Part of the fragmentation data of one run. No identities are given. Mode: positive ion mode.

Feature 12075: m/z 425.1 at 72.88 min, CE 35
(266.9 21);(285.2 22);(305.4 36);(335.4 22);(336.1 16);(363.0 18);(364.5 18);(365.4 38);(367.4 15);(378.2 15);(379.5 35);(390.6 20);(407.2 33);(408.3 100)

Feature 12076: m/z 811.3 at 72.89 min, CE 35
(452.9 43);(457.1 56);(470.3 62);(585.4 46);(608.3 100);(732.1 65);(739.5 63);(755.2 59);(758.9 52);(766.8 46);(774.6 54);(781.4 48);(794.5 54);(799.1 49)

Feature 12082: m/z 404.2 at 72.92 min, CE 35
(281.2 1);(341.1 1);(369.1 2);(387.0 100)

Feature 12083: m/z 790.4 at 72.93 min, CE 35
(436.4 77);(450.3 34);(457.0 42);(527.3 87);(541.2 37);(542.5 30);(598.1 38);(619.1 73);(679.6 38);(702.1 82);(714.3 36);(745.2 36);(754.3 100);(771.8 36)

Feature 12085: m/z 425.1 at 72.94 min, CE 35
(180.9 20);(195.2 12);(304.4 36);(305.2 11);(320.5 17);(331.0 15);(354.9 13);(364.2 55);(365.3 28);(378.2 100);(379.3 16);(395.3 18);(406.4 33);(407.3 76)

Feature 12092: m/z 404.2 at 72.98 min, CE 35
(341.1 3);(355.2 1);(369.1 3);(387.0 100)

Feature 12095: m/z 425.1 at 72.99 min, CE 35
(246.7 14);(292.9 12);(304.3 96);(320.4 12);(331.3 18);(364.2 94);(365.3 39);(378.3 87);(379.2 49);(382.5 15);(383.5 24);(389.0 23);(406.3 58);(407.3 100)

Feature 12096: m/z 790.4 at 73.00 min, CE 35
(294.9 39);(346.2 38);(360.3 64);(406.4 47);(488.4 55);(596.1 82);(650.9 62);(705.5 64);(709.8 51);(727.2 78);(729.9 45);(763.2 74);(771.8 100);(773.0 82)

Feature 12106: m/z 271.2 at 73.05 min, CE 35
(97.0 6);(126.9 4);(146.9 4);(156.9 7);(169.1 5);(192.9 4);(201.2 7);(213.1 5);(225.1 6);(229.2 6);(230.0 5);(235.2 5);(243.2 8);(253.2 100)

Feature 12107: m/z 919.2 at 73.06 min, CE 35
(287.0 100);(651.1 1)

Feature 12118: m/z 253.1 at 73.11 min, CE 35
(129.0 10);(130.0 12);(150.8 77);(151.9 75);(176.0 7);(183.2 7);(205.9 59);(207.9 7);(218.0 35);(226.0 13);(236.0 100);(238.3 10);(239.0 22);(253.2 43)

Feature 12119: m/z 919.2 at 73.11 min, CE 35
(287.1 100);(519.4 1);(581.2 1);(787.2 1)

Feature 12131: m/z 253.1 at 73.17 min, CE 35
(128.9 8);(129.9 10);(150.9 100);(152.0 84);(153.0 7);(176.1 5);(186.1 8);(206.0 16);(218.2 5);(226.1 22);(236.0 31);(239.1 17);(240.0 8);(253.1 29)

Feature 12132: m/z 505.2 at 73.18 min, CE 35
(235.1 18);(253.1 67);(297.0 47);(313.3 26);(342.4 29);(369.3 32);(398.1 25);(403.0 18);(406.7 25);(446.0 23);(458.9 23);(461.0 24);(473.3 33);(487.4 100)

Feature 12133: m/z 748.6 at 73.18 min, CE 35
(217.3 28);(340.5 23);(354.2 35);(449.4 51);(540.2 75);(585.7 36);(593.8 58);(602.1 62);(660.7 34);(702.1 58);(711.6 58);(719.9 46);(720.8 26);(731.1 100)

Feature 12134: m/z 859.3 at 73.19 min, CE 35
(665.4 1);(799.2 100)

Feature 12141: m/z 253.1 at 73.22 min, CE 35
(103.0 7);(128.9 11);(150.9 98);(151.9 100);(153.0 8);(168.1 8);(180.0 6);(186.2 7);(206.0 10);(218.0 10);(226.2 13);(236.0 34);(238.9 27);(253.5 11)

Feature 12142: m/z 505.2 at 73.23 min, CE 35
(209.1 32);(253.1 73);(266.8 39);(297.4 41);(312.2 28);(313.2 86);(340.6 32);(417.4 24);(455.6 24);(459.0 32);(469.0 42);(477.3 28);(487.3 90);(488.1 100)

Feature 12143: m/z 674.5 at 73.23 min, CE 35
(277.8 42);(291.1 39);(306.4 40);(326.5 42);(338.3 67);(421.5 50);(479.2 50);(514.2 39);(515.3 39);(524.0 40);(546.4 56);(619.8 50);(638.8 88);(656.3 100)

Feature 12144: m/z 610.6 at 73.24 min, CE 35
(279.4 23);(280.3 17);(340.1 23);(347.3 18);(358.1 26);(358.9 43);(449.1 15);(509.9 22);(534.9 20);(547.1 20);(582.9 34);(587.0 31);(592.0 100);(593.7 38)

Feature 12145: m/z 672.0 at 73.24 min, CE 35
(191.6 47);(253.1 41);(325.1 41);(355.6 37);(407.3 36);(418.0 83);(479.2 39);(523.4 76);(542.4 42);(627.4 42);(635.3 66);(637.4 42);(653.2 100);(654.2 38)

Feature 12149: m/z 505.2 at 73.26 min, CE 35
(253.0 100);(297.2 21);(371.0 10);(373.3 10);(375.1 10);(419.2 21);(431.4 19);(439.2 10);(445.6 19);(446.9 19);(469.4 14);(473.6 12);(487.1 56);(505.5 15)

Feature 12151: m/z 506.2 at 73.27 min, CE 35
(253.1 100);(254.3 91);(267.2 30);(306.8 26);(310.4 25);(375.2 26);(392.2 35);(407.7 23);(447.2 26);(456.8 28);(464.9 23);(470.3 53);(487.7 92);(488.8 70)

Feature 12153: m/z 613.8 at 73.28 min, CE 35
(251.0 32);(263.0 16);(337.5 16);(339.1 17);(383.4 16);(415.5 34);(466.3 20);(479.4 26);(523.0 17);(545.1 20);(567.9 22);(595.2 100);(596.4 23);(602.2 20)

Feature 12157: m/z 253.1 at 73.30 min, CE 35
(128.9 8);(129.9 17);(131.0 10);(150.9 35);(152.0 100);(153.0 91);(199.1 11);(207.0 6);(219.3 6);(225.1 6);(227.1 14);(237.1 21);(239.1 6);(240.1 28)

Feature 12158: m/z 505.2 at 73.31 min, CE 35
(175.0 10);(253.0 100);(254.0 50);(254.7 11);(268.9 7);(297.3 8);(323.2 7);(359.2 18);(411.5 8);(439.4 13);(457.4 7);(477.8 7);(487.6 58);(488.5 15)

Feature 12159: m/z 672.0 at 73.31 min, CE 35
(309.1 55);(367.2 41);(385.7 55);(419.1 33);(492.6 35);(531.1 50);(567.1 55);(572.5 50);(597.5 35);(612.4 40);(625.2 100);(627.9 43);(653.5 53);(654.6 90)

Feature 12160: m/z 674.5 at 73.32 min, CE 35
(321.1 23);(332.1 33);(354.1 37);(367.5 40);(376.2 21);(407.3 57);(422.2 100);(506.1 39);(513.5 36);(548.2 20);(614.1 73);(617.4 29);(630.1 30);(632.4 43)

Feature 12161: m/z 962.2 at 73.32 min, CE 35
(407.5 28);(532.9 37);(666.6 26);(695.5 74);(771.3 16);(825.5 19);(833.9 24);(845.4 60);(852.2 68);(900.0 100);(902.2 46);(915.1 11);(925.5 37);(943.7 26)

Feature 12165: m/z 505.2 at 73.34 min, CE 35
(253.1 100);(254.1 69);(255.1 5);(285.2 5);(298.1 4);(313.3 7);(380.2 5);(417.3 5);(431.9 5);(456.9 6);(460.3 6);(463.5 5);(477.4 5);(487.2 7)

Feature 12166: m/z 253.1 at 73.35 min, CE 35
(104.0 4);(128.9 16);(130.1 10);(150.9 49);(151.9 100);(152.9 99);(186.2 4);(199.1 8);(226.1 5);(227.1 22);(237.1 12);(240.1 31);(241.1 5);(253.0 4)

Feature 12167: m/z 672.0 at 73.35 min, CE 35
(241.0 28);(253.2 30);(413.5 40);(441.4 47);(525.4 59);(568.8 34);(583.6 31);(617.6 28);(623.6 33);(625.0 35);(635.2 53);(636.8 45);(653.4 100);(654.2 52)

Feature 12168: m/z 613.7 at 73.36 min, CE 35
(253.1 32);(315.2 26);(344.0 36);(361.0 48);(397.2 30);(405.2 45);(486.9 100);(487.5 27);(567.2 52);(568.0 26);(582.9 39);(594.9 88);(595.7 95);(596.4 61)

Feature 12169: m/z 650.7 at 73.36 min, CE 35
(398.0 4);(524.2 100)

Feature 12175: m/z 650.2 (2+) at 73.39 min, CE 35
(397.5 2);(398.1 8);(524.0 100);(603.9 1)

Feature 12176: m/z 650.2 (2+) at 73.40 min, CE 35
(398.0 6);(524.1 100)

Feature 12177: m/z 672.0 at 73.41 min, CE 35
(222.7 23);(353.7 18);(383.0 22);(419.0 97);(419.8 100);(545.3 43);(546.2 60);(571.2 18);(597.6 33);(618.2 19);(640.4 19);(641.4 37);(654.4 26);(657.1 19)

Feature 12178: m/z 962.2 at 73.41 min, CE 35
(529.2 58);(653.1 100);(709.6 40);(722.0 53);(727.3 46);(773.2 27);(775.3 25);(798.9 57);(815.4 53);(860.5 20);(903.0 18);(944.3 38)

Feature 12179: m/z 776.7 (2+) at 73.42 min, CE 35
(334.7 22);(505.2 28);(506.7 36);(524.1 53);(525.0 38);(605.4 19);(649.3 27);(650.3 28);(717.9 18);(740.1 22);(741.9 21);(757.8 20);(758.9 100);(767.2 25)

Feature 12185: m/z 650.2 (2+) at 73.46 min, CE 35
(398.1 6);(524.0 100);(524.7 5)

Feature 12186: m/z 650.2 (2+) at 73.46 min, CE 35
(352.0 1);(398.1 11);(524.0 100)

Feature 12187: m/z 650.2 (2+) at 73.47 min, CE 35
(398.1 2);(399.1 1);(524.4 100);(525.1 2)

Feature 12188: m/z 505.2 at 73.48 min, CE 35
(253.1 63);(254.1 100);(255.1 61);(333.2 6);(335.1 5);(381.2 8);(396.7 7);(417.1 7);(446.3 4);(447.3 8);(449.3 6);(461.5 7);(488.4 5);(489.2 15)

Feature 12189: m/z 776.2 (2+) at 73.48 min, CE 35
(247.3 10);(367.2 7);(405.0 7);(444.4 16);(506.9 35);(523.8 19);(524.9 38);(619.5 7);(685.8 8);(731.0 11);(757.3 12);(758.7 100);(760.0 12);(1281.1 10)

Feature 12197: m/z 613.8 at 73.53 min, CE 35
(315.1 27);(343.3 30);(361.0 100);(369.1 19);(423.3 19);(487.1 39);(522.3 34);(553.3 98);(565.6 19);(567.2 44);(568.1 67);(579.3 21);(594.8 69);(595.9 49)

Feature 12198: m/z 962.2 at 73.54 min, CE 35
(435.3 52);(509.1 71);(671.1 100);(682.7 76);(709.3 38);(709.9 43);(713.4 50);(745.4 37);(815.5 48);(835.1 87);(871.1 77);(890.2 44);(916.6 67);(943.3 41)

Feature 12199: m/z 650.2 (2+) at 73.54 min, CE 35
(398.0 6);(524.0 100);(524.7 4);(603.9 1)

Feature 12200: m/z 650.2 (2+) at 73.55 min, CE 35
(398.1 10);(524.1 100);(604.0 1)

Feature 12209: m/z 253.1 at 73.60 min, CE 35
(129.0 8);(129.9 10);(150.9 100);(151.9 99);(153.0 7);(155.1 4);(167.1 12);(170.1 6);(179.5 6);(183.0 10);(198.0 5);(211.0 6);(226.1 32);(239.1 26)

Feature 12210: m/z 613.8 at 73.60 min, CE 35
(315.0 13);(344.1 25);(361.1 72);(361.9 23);(409.1 13);(423.6 15);(479.4 17);(486.9 100);(487.6 17);(488.2 15);(514.3 14);(567.2 49);(595.5 85);(596.3 31)

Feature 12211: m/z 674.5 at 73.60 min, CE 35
(267.6 37);(338.2 28);(353.6 31);(371.4 23);(421.2 40);(482.0 18);(548.0 100);(548.7 35);(549.3 42);(614.8 25);(638.8 21);(642.4 25);(657.2 50);(665.2 16)

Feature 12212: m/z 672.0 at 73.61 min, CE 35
(347.4 36);(407.2 35);(418.3 31);(419.3 100);(437.4 32);(499.2 76);(507.4 38);(509.2 43);(530.8 33);(606.2 72);(625.5 74);(635.2 36);(644.9 39);(654.8 92)

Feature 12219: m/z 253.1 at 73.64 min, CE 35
(128.9 8);(130.0 15);(150.9 100);(152.0 93);(153.0 8);(154.0 5);(168.0 4);(180.0 6);(184.0 5);(198.1 7);(226.1 16);(236.1 6);(239.0 28);(252.8 8)

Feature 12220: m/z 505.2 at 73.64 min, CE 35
(253.1 100);(275.1 8);(309.1 8);(310.3 10);(345.4 7);(357.1 6);(417.1 8);(424.3 6);(429.4 7);(431.3 7);(446.2 5);(469.3 10);(477.2 7);(487.4 9)

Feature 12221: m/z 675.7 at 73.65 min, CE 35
(341.5 20);(345.1 37);(359.1 21);(381.2 25);(421.3 21);(423.2 57);(424.1 49);(517.3 20);(549.2 100);(571.2 26);(573.1 21);(611.4 22);(657.2 52);(658.1 62)

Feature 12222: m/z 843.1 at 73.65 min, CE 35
(505.8 5);(554.3 8);(571.1 5);(572.1 8);(573.2 11);(582.0 5);(589.0 6);(590.1 100);(591.3 36);(592.2 6);(717.0 28);(769.7 5);(797.1 6);(805.5 10)

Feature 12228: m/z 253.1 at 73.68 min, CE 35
(128.9 5);(129.9 6);(150.9 77);(151.9 100);(153.0 7);(168.1 6);(183.1 4);(186.1 6);(197.5 6);(206.0 9);(210.9 7);(226.1 17);(236.0 7);(239.1 26)

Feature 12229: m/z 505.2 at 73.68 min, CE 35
(252.9 100);(266.7 9);(297.1 7);(301.1 7);(366.7 9);(375.2 6);(419.4 8);(426.0 9);(432.9 9);(445.4 11);(459.8 8);(461.5 9);(471.2 13);(487.3 39)

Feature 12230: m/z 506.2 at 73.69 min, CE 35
(209.0 3);(211.2 4);(253.0 60);(254.1 100);(269.2 5);(319.6 7);(358.2 3);(377.1 6);(405.3 4);(446.1 4);(472.1 3);(488.3 7);(489.2 4);(506.4 3)

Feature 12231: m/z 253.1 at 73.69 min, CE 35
(129.0 11);(130.0 8);(131.0 6);(150.9 31);(151.9 71);(153.0 100);(154.0 6);(213.1 3);(219.1 3);(227.1 14);(237.0 15);(240.0 27);(241.0 4);(253.2 4)

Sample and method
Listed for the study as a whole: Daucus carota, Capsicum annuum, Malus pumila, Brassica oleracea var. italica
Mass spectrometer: LTQ-FT (Thermo Fisher Scientific)
This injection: tissue: root; organism: Daucus carota; isolate: KDRI2022_SE62_KP004
Title: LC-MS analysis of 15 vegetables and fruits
